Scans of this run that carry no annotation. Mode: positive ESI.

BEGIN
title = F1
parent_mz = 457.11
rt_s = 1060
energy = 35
439.08[100], 359.27[3]
END

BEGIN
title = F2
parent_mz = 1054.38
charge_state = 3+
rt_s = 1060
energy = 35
1032.83[100], 1023.30[86], 1026.93[64], 999.89[53], 1017.50[51], 1038.97[50],
1444.05[45], 1029.23[43], 1013.75[27], 1030.01[26], 1020.48[22], 1019.61[22],
997.34[22], 1496.10[22], 974.57[21], 978.68[20], 1036.47[18], 953.86[18],
994.13[17], 999.10[17], 980.74[15], 1033.49[15], 990.59[14], 985.14[14],
989.63[13], 975.32[12], 968.78[12], 1386.90[12]
END

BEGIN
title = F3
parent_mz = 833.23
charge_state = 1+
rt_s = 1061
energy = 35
347.19[100], 509.03[28], 670.96[24], 812.77[10], 332.16[10], 809.32[7],
713.18[5], 815.23[5], 680.70[5], 802.19[4], 751.77[4], 759.58[4],
679.21[3], 758.94[3], 251.21[3], 755.73[3], 346.58[3], 430.98[2],
810.02[2], 789.16[2], 702.47[2], 261.17[2], 336.24[2], 290.47[2]
END

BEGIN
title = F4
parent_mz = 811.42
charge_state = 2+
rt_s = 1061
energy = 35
736.98[100], 680.46[47], 788.55[23], 1165.63[19], 722.87[14], 736.36[13],
666.14[11], 679.82[10], 793.60[9], 1164.54[8], 1066.53[8], 1222.63[7],
995.55[7], 728.03[6], 1065.40[5], 723.51[5], 1166.75[5], 681.42[4],
1221.88[4], 802.00[4], 666.93[3], 738.00[3], 671.71[3], 994.51[2],
729.21[2]
END

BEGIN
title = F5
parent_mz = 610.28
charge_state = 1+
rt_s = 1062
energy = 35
398.22[100], 449.18[95], 448.14[66], 397.21[63], 578.27[28], 195.13[18],
366.21[17], 436.17[12], 437.12[11], 577.36[10], 368.26[10], 365.13[10],
369.29[9], 196.21[7], 236.22[6], 593.17[4], 237.22[4], 592.20[4],
561.22[3], 435.37[3], 174.15[3], 434.24[3], 336.66[3], 192.27[2]
END

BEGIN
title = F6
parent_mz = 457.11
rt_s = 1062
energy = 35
439.12[100], 359.11[2]
END

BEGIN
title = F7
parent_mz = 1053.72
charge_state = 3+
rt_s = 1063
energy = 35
1032.43[100], 1028.83[43], 1022.98[42], 1026.64[36], 1038.33[31], 999.56[31],
1414.85[24], 1007.53[22], 1016.40[20], 1498.69[18], 1013.68[17], 994.28[17],
1386.19[16], 997.28[16], 963.11[16], 1467.97[16], 965.39[16], 1019.50[15],
1021.87[15], 1443.61[14], 987.86[14], 951.30[12], 969.39[12], 1496.40[12],
990.31[12], 1006.08[11], 1219.66[10], 1039.03[10]
END

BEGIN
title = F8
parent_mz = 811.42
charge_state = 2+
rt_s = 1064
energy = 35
736.80[100], 680.53[49], 737.52[21], 788.49[21], 722.78[15], 1165.51[15],
679.93[13], 666.24[12], 793.57[11], 1164.50[8], 1222.47[7], 1066.49[7],
681.51[5], 723.45[5], 727.80[5], 666.95[5], 1166.64[4], 1221.45[4],
1223.53[3], 794.52[3], 1065.37[3], 995.52[3], 994.46[3], 728.71[2],
308.13[2]
END

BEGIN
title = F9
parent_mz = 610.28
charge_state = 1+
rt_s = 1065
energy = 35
449.23[100], 398.25[94], 397.24[65], 448.15[60], 578.31[32], 195.17[15],
366.15[14], 369.19[11], 437.25[10], 236.12[10], 436.28[9], 365.20[8],
196.25[7], 368.29[7], 577.25[5], 593.21[5], 592.18[5], 174.22[4],
224.13[3], 336.35[3], 367.48[3], 435.16[3], 337.26[3], 237.19[3],
380.19[2]
END

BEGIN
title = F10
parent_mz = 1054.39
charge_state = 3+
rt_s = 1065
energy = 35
1032.83[100], 1027.11[58], 1023.45[54], 1017.35[41], 1029.16[33], 1021.13[31],
1038.84[28], 999.95[26], 1036.46[25], 1006.26[23], 1033.52[21], 1018.13[21],
978.65[18], 963.37[17], 1020.08[17], 966.94[16], 993.69[14], 1039.48[13],
1002.30[13], 976.41[12], 1008.07[12], 1011.38[11], 988.28[11], 1386.85[10],
1406.82[10], 984.90[10], 989.37[10], 1376.57[9]
END

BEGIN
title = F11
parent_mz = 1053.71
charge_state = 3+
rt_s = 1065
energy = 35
1032.49[100], 1026.49[41], 1022.69[36], 1017.09[24], 1498.76[22], 1020.81[19],
1028.74[19], 1386.14[17], 1036.02[17], 997.27[16], 969.24[15], 993.33[14],
999.62[14], 962.76[14], 972.62[13], 1038.42[13], 974.65[12], 1018.70[11],
1023.38[11], 1033.23[11], 1019.50[11], 1013.54[10], 1487.22[10], 1005.91[10],
1382.54[10], 1016.21[10], 994.48[9], 1001.68[9]
END

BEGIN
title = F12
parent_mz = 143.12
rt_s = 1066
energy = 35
125.14[100], 122.15[5], 122.78[5], 97.29[4], 131.22[3], 102.15[3],
71.30[2]
END

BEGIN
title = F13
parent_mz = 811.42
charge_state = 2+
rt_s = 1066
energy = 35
736.92[100], 680.36[49], 788.50[17], 722.89[14], 1165.55[13], 666.27[9],
793.71[8], 1222.55[8], 1066.42[6], 1164.57[5], 1166.68[5], 737.86[4],
1221.56[3], 728.41[3], 681.38[3], 727.72[3], 666.88[3], 995.31[2]
END

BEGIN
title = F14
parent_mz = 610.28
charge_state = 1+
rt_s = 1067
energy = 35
398.21[100], 449.21[98], 448.21[87], 397.25[76], 578.19[34], 195.14[22],
366.25[14], 577.32[14], 436.17[13], 437.13[13], 365.21[12], 368.20[12],
369.26[9], 236.28[9], 196.24[6], 592.16[5], 593.32[4], 174.18[4],
237.32[4], 349.18[3], 224.19[2], 337.17[2], 434.12[2], 414.31[2],
435.10[2]
END

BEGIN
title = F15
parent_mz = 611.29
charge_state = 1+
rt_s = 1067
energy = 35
450.17[100], 399.23[82], 449.21[78], 398.21[70], 579.20[43], 397.21[36],
448.29[30], 438.14[14], 195.17[14], 196.16[10], 365.17[9], 578.42[9],
437.11[9], 366.18[9], 370.15[8], 367.19[8], 236.25[8], 368.36[7],
593.24[7], 436.14[7], 594.28[7], 369.21[5], 224.21[5], 197.14[5],
237.16[4], 174.17[3], 414.32[2], 381.34[2]
END

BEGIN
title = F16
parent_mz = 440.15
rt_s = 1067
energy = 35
422.14[100], 423.08[10]
END

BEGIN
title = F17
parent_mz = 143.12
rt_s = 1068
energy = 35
125.19[100], 122.14[9], 122.77[7], 97.28[5], 102.27[4], 131.36[3]
END

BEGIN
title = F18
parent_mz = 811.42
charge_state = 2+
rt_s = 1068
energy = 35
736.91[100], 680.48[42], 788.44[26], 1165.50[14], 722.99[12], 679.75[10],
793.62[9], 665.85[9], 666.77[8], 1164.47[7], 1222.54[7], 1066.48[6],
1166.54[6], 1065.41[5], 737.96[4], 995.37[4], 727.76[4], 681.41[3],
1221.50[3], 308.34[2], 456.24[2], 802.36[2], 682.76[2], 1067.56[2]
END

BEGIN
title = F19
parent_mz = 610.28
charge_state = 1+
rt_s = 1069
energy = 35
449.20[100], 398.28[90], 448.19[67], 397.26[66], 578.34[34], 195.13[15],
366.26[13], 437.18[12], 436.19[9], 236.16[9], 368.23[8], 369.31[8],
577.31[7], 365.31[6], 237.17[4], 196.19[4], 593.33[4], 337.27[4],
592.30[3], 174.21[3], 367.32[3], 561.30[3], 349.31[3], 435.31[3],
192.07[3], 380.13[2]
END

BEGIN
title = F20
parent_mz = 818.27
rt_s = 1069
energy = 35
786.46[100], 777.78[74], 679.80[48], 736.21[48], 800.99[19], 379.08[17],
665.80[11], 787.18[11], 472.29[11], 722.54[11], 642.29[11], 688.21[9],
571.55[8], 680.47[8], 572.49[7], 778.56[7], 727.64[7], 770.34[7],
687.28[7], 666.40[7], 736.94[6], 455.25[6], 744.54[6], 769.34[6],
791.82[5], 723.34[5], 573.21[5], 482.77[5]
END

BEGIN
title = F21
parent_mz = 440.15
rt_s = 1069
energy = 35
422.14[100], 423.13[10]
END

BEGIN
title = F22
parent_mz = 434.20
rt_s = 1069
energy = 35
416.01[100], 398.81[96], 417.17[51], 255.13[36], 339.11[29], 223.27[29],
385.71[26], 271.94[25], 359.21[24], 373.31[24], 425.95[23], 414.77[21],
318.19[20], 288.04[19], 406.22[18], 213.08[17], 424.87[17], 237.20[16],
389.81[16], 257.12[14], 226.73[13], 311.43[12], 388.88[12], 345.48[10],
308.22[10], 354.37[9], 291.18[9], 399.47[9]
END

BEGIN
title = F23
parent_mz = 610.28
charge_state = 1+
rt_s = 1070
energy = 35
398.23[100], 449.29[94], 448.24[72], 397.20[59], 578.31[36], 366.23[17],
195.14[16], 577.54[14], 436.19[11], 365.19[10], 369.33[10], 437.22[10],
196.16[8], 368.20[8], 236.23[6], 592.20[4], 435.20[4], 414.33[3],
237.15[3], 593.32[3], 174.12[3], 337.26[3], 225.13[2], 224.32[2],
192.12[2], 336.29[2]
END

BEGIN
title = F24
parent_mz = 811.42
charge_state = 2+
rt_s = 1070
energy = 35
736.61[100], 680.13[50], 788.11[17], 737.43[15], 1164.48[14], 722.65[11],
1165.52[11], 680.96[9], 666.61[8], 665.94[8], 1065.53[7], 1221.65[6],
793.18[6], 1066.52[5], 794.07[4], 727.69[4], 1166.57[4], 1222.61[4],
994.45[4], 801.68[4], 789.02[4], 308.18[3], 723.57[3], 995.45[2],
728.49[2], 538.14[2]
END

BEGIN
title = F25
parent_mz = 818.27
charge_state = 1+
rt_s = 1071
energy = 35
786.44[100], 736.39[93], 679.84[65], 777.91[57], 800.90[38], 787.05[30],
572.78[24], 378.94[22], 665.88[16], 590.12[16], 673.75[14], 744.50[12],
680.58[10], 687.77[9], 455.35[8], 571.19[8], 808.29[8], 722.64[8],
778.95[7], 472.25[7], 795.58[6], 397.13[6], 343.09[6], 566.34[5],
361.04[5], 769.01[5], 396.35[5], 735.44[5]
END

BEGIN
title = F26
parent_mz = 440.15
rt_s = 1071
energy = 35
422.12[100], 423.16[10]
END

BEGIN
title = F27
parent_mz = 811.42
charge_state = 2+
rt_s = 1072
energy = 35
736.78[100], 680.22[52], 737.48[25], 1165.51[20], 788.44[19], 680.98[19],
722.94[15], 666.68[14], 794.01[13], 1222.52[11], 1066.50[8], 1164.42[8],
727.89[7], 665.99[5], 1166.64[5], 793.25[5], 1221.47[4], 1065.50[4],
456.21[4], 995.39[3], 994.46[3], 1223.60[3], 1067.65[3], 802.04[2],
308.30[2], 682.49[2], 728.74[2]
END

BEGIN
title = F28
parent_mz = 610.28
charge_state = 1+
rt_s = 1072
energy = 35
448.17[100], 397.24[86], 398.32[75], 449.15[72], 578.25[26], 195.12[19],
577.28[14], 436.16[12], 368.24[12], 365.22[11], 366.27[10], 437.12[9],
236.17[8], 369.33[7], 592.28[5], 196.25[4], 224.18[3], 593.20[3],
434.22[3], 174.16[3], 435.29[3], 337.25[3], 591.44[3], 336.19[2],
237.18[2], 349.25[2]
END

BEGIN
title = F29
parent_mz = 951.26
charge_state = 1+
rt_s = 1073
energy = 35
917.09[100], 876.56[76], 936.42[66], 914.54[61], 901.97[58], 938.95[47],
908.53[37], 792.82[34], 869.01[31], 933.03[29], 939.69[23], 548.09[22],
865.30[19], 787.65[14], 620.26[14], 920.38[13], 863.79[8], 593.31[6],
308.03[6], 727.24[5], 867.22[4]
END

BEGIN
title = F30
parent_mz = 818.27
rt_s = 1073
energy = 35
786.47[100], 736.30[47], 679.76[41], 777.72[25], 379.14[17], 665.78[17],
800.57[11], 808.41[11], 744.40[9], 736.99[8], 573.09[7], 795.85[7],
722.49[6], 778.56[6], 590.30[6], 680.44[5], 472.09[5], 589.31[5],
571.27[5], 735.58[5], 699.74[4], 572.37[4], 797.51[4], 743.65[4],
764.49[4], 649.35[4], 437.22[4], 729.99[3]
END

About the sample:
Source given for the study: Spinacia oleracea
Mass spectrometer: LTQ-FT (Thermo Fisher Scientific)
Sample: cultivar: Nihon; organism: Spinacia oleracea; tissue: leaf
Title: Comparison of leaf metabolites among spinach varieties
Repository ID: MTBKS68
